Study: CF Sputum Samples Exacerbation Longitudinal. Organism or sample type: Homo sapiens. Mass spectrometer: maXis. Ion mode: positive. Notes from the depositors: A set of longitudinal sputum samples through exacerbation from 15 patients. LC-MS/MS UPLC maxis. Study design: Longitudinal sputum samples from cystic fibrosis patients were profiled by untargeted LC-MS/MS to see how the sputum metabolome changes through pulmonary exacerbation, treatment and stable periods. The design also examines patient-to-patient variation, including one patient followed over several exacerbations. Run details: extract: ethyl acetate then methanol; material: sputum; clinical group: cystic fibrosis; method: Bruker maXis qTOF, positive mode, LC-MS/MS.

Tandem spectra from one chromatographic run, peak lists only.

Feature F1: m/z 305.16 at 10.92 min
abundant (25-100%) at m/z 91.05 212.24 213.24 227.18 249.12 275.16 305.16 305.19.
less abundant (5-25%) at m/z 185.16 210.23 263.12.

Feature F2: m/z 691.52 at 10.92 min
abundant (25-100%) at m/z 689.49 691.52.
less abundant (5-25%) at m/z 135.00 140.96 158.97 183.96 200.96 216.93 217.94 218.92 226.95 243.94 268.96 294.94 301.11 316.88 328.90 332.31 336.93 352.90 352.93 354.89 361.28 362.93 374.93 419.21 422.89 446.89 476.89 494.56 537.92 578.37 579.28 582.75 688.61 691.40.

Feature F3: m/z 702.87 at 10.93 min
abundant (25-100%) at m/z 226.95.
less abundant (5-25%) at m/z 91.85 129.99 135.00 158.96 184.08 200.96 227.95 228.95 242.97 266.26 294.94 309.13 339.29 362.93 363.06 363.93 364.26 427.21 430.92 493.88 498.04 501.12 635.50 702.79.
low abundance (0-5%) at m/z 164.01 193.09 216.93 229.71 450.36 497.22 499.29 561.53 566.21 699.49 699.70.

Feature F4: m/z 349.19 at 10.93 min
abundant (25-100%) at m/z 75.13 83.12 142.96 177.17 246.08 259.11 287.16 349.18 349.23.
less abundant (5-25%) at m/z 52.85 218.55 349.55 349.59.

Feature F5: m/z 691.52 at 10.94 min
abundant (25-100%) at m/z 216.92 226.96 352.89 689.50 691.52.
less abundant (5-25%) at m/z 162.94 176.13 214.97 217.08 242.92 243.95 260.96 265.98 270.99 281.96 284.91 284.93 294.95 333.34 336.95 349.93 399.89 422.87 465.20 494.57 495.56 554.34 579.42 608.53 620.52 622.54 688.65 689.43 689.58 691.41 691.61.

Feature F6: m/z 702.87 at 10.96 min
abundant (25-100%) at m/z 226.95.
less abundant (5-25%) at m/z 158.96 184.08 294.94 337.29 339.29 340.29 362.93.
low abundance (0-5%) at m/z 151.15 175.96 197.97 216.93 226.75 227.55 227.96 229.62 255.12 261.23 286.96 295.95 363.94 364.26 381.32 435.09 437.19 438.34 494.62 548.81 576.37 611.43 643.53 659.42 669.48 700.57 702.55 702.75.

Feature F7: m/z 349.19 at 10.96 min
abundant (25-100%) at m/z 349.19.
less abundant (5-25%) at m/z 136.11 142.96 213.01 230.07 232.05 241.06 279.03 327.20 349.13 349.29.
low abundance (0-5%) at m/z 66.15.

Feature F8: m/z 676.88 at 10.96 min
abundant (25-100%) at m/z 132.99 158.96 200.95 226.95 270.98 336.93.
less abundant (5-25%) at m/z 129.98 135.01 197.97 227.96 228.96 242.93 265.96 266.32 266.97 268.94 268.98 281.17 281.95 294.94 296.02 303.12 315.24 338.97 352.91 360.26 362.93 401.94 432.93 443.92 472.91 496.56 511.93 592.80 592.88 624.80.

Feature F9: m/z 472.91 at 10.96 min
abundant (25-100%) at m/z 135.01 158.96 197.98 198.98 200.95 248.94 330.91.
less abundant (5-25%) at m/z 113.10 129.99 135.04 171.01 203.00 203.02 226.96 227.98 229.13 270.99 354.88 397.20 406.30 415.30 420.88 458.46 471.35 472.82.
low abundance (0-5%) at m/z 415.75 458.81.

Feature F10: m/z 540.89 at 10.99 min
abundant (25-100%) at m/z 135.00 164.94 200.95 256.28 264.27.
less abundant (5-25%) at m/z 113.09 129.99 130.99 132.98 158.96 197.98 202.99 224.91 230.96 232.97 242.93 252.27 253.27 282.28 282.31 283.29 293.18 336.94 337.94 347.28 352.86 457.15 465.24 492.55 503.51 519.29 538.29 539.31 540.83 541.13 541.29.

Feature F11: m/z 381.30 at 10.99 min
abundant (25-100%) at m/z 107.97 200.95 273.15 290.19 333.21 347.29 353.16.

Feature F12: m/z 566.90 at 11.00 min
abundant (25-100%) at m/z 158.97 226.95.
less abundant (5-25%) at m/z 159.97 227.96 242.29 523.56.
low abundance (0-5%) at m/z 90.98 126.62 129.99 159.00 163.04 227.04 228.95 229.63 230.93 265.26 270.32 284.30 294.93 309.91 340.92 351.17 366.92 391.22 396.17 432.88 492.59 523.77 524.57 525.37 525.43 564.44 564.63 565.37 566.58 567.26.

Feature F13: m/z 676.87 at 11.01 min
abundant (25-100%) at m/z 200.95 226.95 227.96 336.93 337.02 404.92 472.91.
less abundant (5-25%) at m/z 125.94 173.11 209.11 265.97 266.96 270.98 294.95 298.92 307.15 333.95 337.94 338.97 361.30 362.94 384.14 401.94 402.96 406.95 420.28 430.92 437.18 471.93 566.82 605.50 606.51 608.95 650.85 673.58 676.50.

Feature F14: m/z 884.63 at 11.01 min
abundant (25-100%) at m/z 226.96 404.93 472.91 474.92 494.57 540.90 884.63.
less abundant (5-25%) at m/z 135.00 158.97 198.98 200.95 265.96 270.99 286.95 319.22 411.18 472.22 473.89 477.28 496.58 528.08 542.94 549.08 617.79 619.55 636.90 642.15 650.90 706.78 716.92 728.92 746.50 747.80 803.07 819.52 884.74.

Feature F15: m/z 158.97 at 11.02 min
abundant (25-100%) at m/z 118.07 123.46 131.06 132.08 145.07 146.09 148.20.
less abundant (5-25%) at m/z 117.91 158.83.

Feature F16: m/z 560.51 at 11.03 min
abundant (25-100%) at m/z 560.51.
less abundant (5-25%) at m/z 158.96 181.08 200.95 216.93 218.93 226.96 227.42 240.93 262.90 270.99 273.08 298.91 309.91 312.88 330.89 345.18 348.90 349.87 391.18 406.91 420.85 421.34 488.89 490.84 514.45 519.25 519.41 541.80 554.32 557.46 558.18 558.49 560.24 560.41 560.44.

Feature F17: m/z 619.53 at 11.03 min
abundant (25-100%) at m/z 299.07 619.53.
less abundant (5-25%) at m/z 129.99 139.07 159.04 163.11 226.95 254.29 281.94 282.32 292.18 298.92 331.89 336.94 344.23 347.03 347.91 388.86 419.35 489.31 493.55 493.61 494.55 505.29 524.87 540.01 541.01 559.54 560.51 616.55 617.14 617.34 617.47 617.56 619.38 619.44.

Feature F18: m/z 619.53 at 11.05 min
abundant (25-100%) at m/z 619.54.
less abundant (5-25%) at m/z 135.01 150.13 158.96 200.96 226.95 227.96 230.93 254.30 263.13 265.96 282.33 283.32 294.93 298.93 327.04 367.16 370.90 380.40 382.88 390.86 416.88 445.92 491.94 548.80 549.46 559.52 561.85 578.66 616.14 617.13 617.46 617.51 617.93 619.45 619.47.

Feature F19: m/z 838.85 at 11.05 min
abundant (25-100%) at m/z 226.95 294.94 362.93 430.92 498.91.
less abundant (5-25%) at m/z 158.96 173.09 200.95 216.94 218.92 222.87 242.94 294.97 305.62 352.90 364.94 381.30 392.30 422.88 465.23 472.89 474.37 495.58 499.92 566.97 583.89 599.11 624.28 644.80 682.78 702.86 769.59 770.53 776.61 778.64 836.72.

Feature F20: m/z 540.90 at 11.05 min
abundant (25-100%) at m/z 129.99 158.96 197.98 200.95.
less abundant (5-25%) at m/z 132.97 132.99 135.01 137.13 160.97 161.06 195.10 201.95 226.96 227.96 241.00 242.93 244.96 254.28 255.28 264.27 265.27 279.16 282.28 282.31 283.28 298.02 335.18 337.18 366.86 465.53 492.55 493.57 514.80 538.47 538.61 541.23.

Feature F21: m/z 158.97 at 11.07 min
abundant (25-100%) at m/z 106.07 129.04 142.07 143.08 145.08 146.09.
less abundant (5-25%) at m/z 145.15.

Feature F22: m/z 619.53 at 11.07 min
abundant (25-100%) at m/z 619.53.
less abundant (5-25%) at m/z 200.95 215.07 216.93 225.09 226.95 254.29 264.98 265.96 272.92 308.91 310.90 336.94 347.92 362.93 367.92 375.29 434.87 444.81 483.16 494.61 540.01 554.87 557.54 559.46 561.40 575.34 579.34 608.87 617.15 617.46 617.50 617.60 619.41 619.45 619.63.

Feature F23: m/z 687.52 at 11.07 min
abundant (25-100%) at m/z 619.53 620.54.
less abundant (5-25%) at m/z 90.98 200.95 200.96 200.97 226.95 243.95 247.14 265.96 300.12 301.22 301.91 305.22 310.01 311.95 312.87 328.90 329.26 347.14 353.88 404.91 415.92 465.22 478.93 532.88 566.85 620.63 621.54 622.56 684.65 684.69 685.38 685.44 685.53 687.46.

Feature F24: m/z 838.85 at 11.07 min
abundant (25-100%) at m/z 158.96 226.96 294.94 362.93 430.92.
less abundant (5-25%) at m/z 135.00 157.09 216.02 270.99 279.12 295.94 344.92 352.91 363.29 363.93 368.87 422.17 431.93 432.92 478.93 498.85 498.91 499.92 521.65 558.82 563.34 567.94 594.55 620.53 634.88 650.78 702.88 703.53 704.50 836.65 838.57.

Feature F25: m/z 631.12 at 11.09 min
abundant (25-100%) at m/z 158.97 226.96 631.13.
less abundant (5-25%) at m/z 135.00 150.12 200.98 226.76 227.59 236.17 239.17 254.11 265.11 268.93 282.96 291.16 311.01 357.13 362.93 368.91 390.85 420.88 423.98 425.14 429.04 455.84 460.83 494.56 548.80 576.30 589.28 628.36 628.59 628.64 629.55 631.37 631.50.

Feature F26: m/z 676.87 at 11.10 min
abundant (25-100%) at m/z 158.97 200.95 226.96 265.97 336.93 404.92 430.91 472.92 521.20.
less abundant (5-25%) at m/z 158.02 193.11 201.96 227.27 227.29 253.08 268.97 270.98 295.15 309.13 311.26 327.15 333.96 339.08 362.93 401.95 405.92 406.96 413.28 426.13 471.22 473.92 538.89 566.89 611.10 621.33 651.07.

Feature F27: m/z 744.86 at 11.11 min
abundant (25-100%) at m/z 200.97 336.93 362.94 404.92 430.92 472.91 473.07 473.90.
less abundant (5-25%) at m/z 158.97 184.08 226.95 226.98 265.97 294.95 327.14 354.17 402.29 403.94 430.76 476.96 479.12 492.86 494.59 540.89 543.10 564.85 573.87 582.88 584.90 603.55 673.19 684.88 688.33 702.89 742.60 744.83.

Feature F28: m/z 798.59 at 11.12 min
abundant (25-100%) at m/z 136.11 158.97 174.94 183.09 184.09 226.96 243.96 286.91 302.78 336.93 394.89 399.25 458.07 619.52 656.65 736.50 798.60.
less abundant (5-25%) at m/z 90.98 150.13 150.97 164.01 200.96 270.00 270.98 294.95 299.93 375.95 388.95 397.23 459.91 491.25 523.47 624.87 737.54 795.59 796.56.

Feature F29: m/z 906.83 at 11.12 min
abundant (25-100%) at m/z 226.95 228.96 362.93 430.92 498.90 499.92 566.89.
less abundant (5-25%) at m/z 158.96 226.23 227.96 245.23 265.96 294.94 309.99 352.91 363.94 431.92 436.31 443.23 494.57 498.95 528.84 545.56 604.57 634.91 676.90 703.53 704.51 705.50 713.08 761.79 770.51 782.59 805.55 805.71 815.80.

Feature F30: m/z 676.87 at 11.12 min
abundant (25-100%) at m/z 200.95 226.95 270.98 336.93.
less abundant (5-25%) at m/z 135.00 158.96 169.01 227.95 229.16 247.21 263.16 265.97 268.96 271.98 272.03 277.30 294.94 325.16 333.91 341.05 351.33 379.00 390.86 404.92 404.97 408.01 408.39 408.73 414.28 426.93 526.85 543.31 602.86 615.34 673.58 676.77.

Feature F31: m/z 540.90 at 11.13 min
abundant (25-100%) at m/z 129.99 135.00 200.96 226.95.
less abundant (5-25%) at m/z 116.99 158.96 177.13 189.05 191.03 197.98 230.93 235.13 251.13 254.29 255.13 268.95 270.98 271.98 282.99 309.14 337.22 353.06 381.18 393.34 427.21 481.28 483.54 492.54 493.26 493.30 499.30 538.25 538.40 540.86 541.13 541.27.

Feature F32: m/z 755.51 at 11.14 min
abundant (25-100%) at m/z 158.97 184.07 226.95 619.53 620.54.
less abundant (5-25%) at m/z 150.13 159.11 219.05 233.12 242.94 261.11 265.96 298.92 361.27 379.92 392.30 398.89 401.25 401.92 405.91 428.15 430.93 434.88 466.33 467.35 538.84 540.92 553.02 556.84 572.49 576.85 621.56 712.41 753.49 753.73 755.44.

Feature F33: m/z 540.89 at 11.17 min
abundant (25-100%) at m/z 129.99 135.01 197.97 200.96 226.95 276.04 283.32 398.88 494.57.
less abundant (5-25%) at m/z 131.80 132.98 135.76 140.98 144.99 229.34 231.02 240.27 242.94 255.29 269.08 270.99 282.32 295.12 298.92 336.94 370.09 381.30 397.33 430.92 482.53 492.55 494.53 494.96 508.30 538.42 540.88.

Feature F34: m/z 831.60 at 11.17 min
abundant (25-100%) at m/z 150.13 151.13 226.96 235.14 420.90 831.60.
less abundant (5-25%) at m/z 135.00 158.97 184.08 200.96 227.96 265.98 270.98 295.15 348.03 361.30 405.20 411.18 421.89 421.92 430.91 488.87 490.90 500.91 508.91 516.91 532.89 570.89 595.76 619.56 624.83 648.62 676.80 687.59 796.62 828.67.

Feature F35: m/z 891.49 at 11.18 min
abundant (25-100%) at m/z 226.95.
less abundant (5-25%) at m/z 112.96 128.97 158.96 197.97 227.96 228.95 270.97 283.11 294.95 325.07 362.93 365.16 430.93 465.32 466.22 472.90 481.21 515.89 538.83 540.90 546.82 553.89 608.90 619.54 686.46 692.30 729.48 754.53 755.89 763.86 783.75 796.52 850.77 887.65 888.49.

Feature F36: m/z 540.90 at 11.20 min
abundant (25-100%) at m/z 135.00 158.97 200.95 494.54.
less abundant (5-25%) at m/z 86.16 135.03 197.97 226.84 226.96 227.95 228.24 229.04 254.28 265.96 266.98 270.98 279.28 282.31 313.14 318.02 328.15 372.78 376.85 398.88 405.24 437.84 492.54 537.38 537.41 538.31 538.40 538.41 538.43 538.60 538.97 539.31.

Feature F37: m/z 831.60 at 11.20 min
abundant (25-100%) at m/z 132.99 146.20 226.95 237.16 336.93 437.19 831.61.
less abundant (5-25%) at m/z 135.00 150.13 158.97 164.14 197.08 207.96 216.92 243.99 259.12 265.97 301.21 354.91 362.93 401.94 420.89 473.90 474.94 495.57 513.05 559.13 559.53 619.54 630.67 647.91 677.84 681.76 683.61 771.50 828.68.

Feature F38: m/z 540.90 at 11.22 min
abundant (25-100%) at m/z 135.00 200.96.
less abundant (5-25%) at m/z 129.99 132.99 150.13 158.97 197.97 201.96 202.01 202.96 226.96 227.95 265.96 270.99 296.16 311.13 320.18 329.96 336.94 337.28 338.96 362.92 366.91 372.22 389.20 398.88 410.83 494.54 494.80 498.28 538.35 538.41 538.63 539.39 540.85 541.13.

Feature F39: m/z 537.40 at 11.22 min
abundant (25-100%) at m/z 129.99 158.97 177.09 197.98 200.95 226.96 240.10 265.97 270.29 282.32 437.20 492.57 495.39 535.30 537.40.
less abundant (5-25%) at m/z 90.98 126.90 132.99 258.11 265.02 283.31 294.94 298.93 329.15 333.95 335.19 339.18 374.91 406.91 451.14 479.23 498.39 520.60 535.45 537.24 537.47.

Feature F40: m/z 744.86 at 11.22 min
abundant (25-100%) at m/z 200.95 226.95 336.93 401.96 404.92 540.89 685.44.
less abundant (5-25%) at m/z 135.00 184.08 200.99 205.04 211.09 265.97 266.96 268.95 270.98 337.94 362.94 368.86 383.69 402.93 405.04 406.96 446.92 472.91 476.95 490.87 526.18 605.56 607.14 608.88 620.52 686.43 705.49 740.74 744.66.
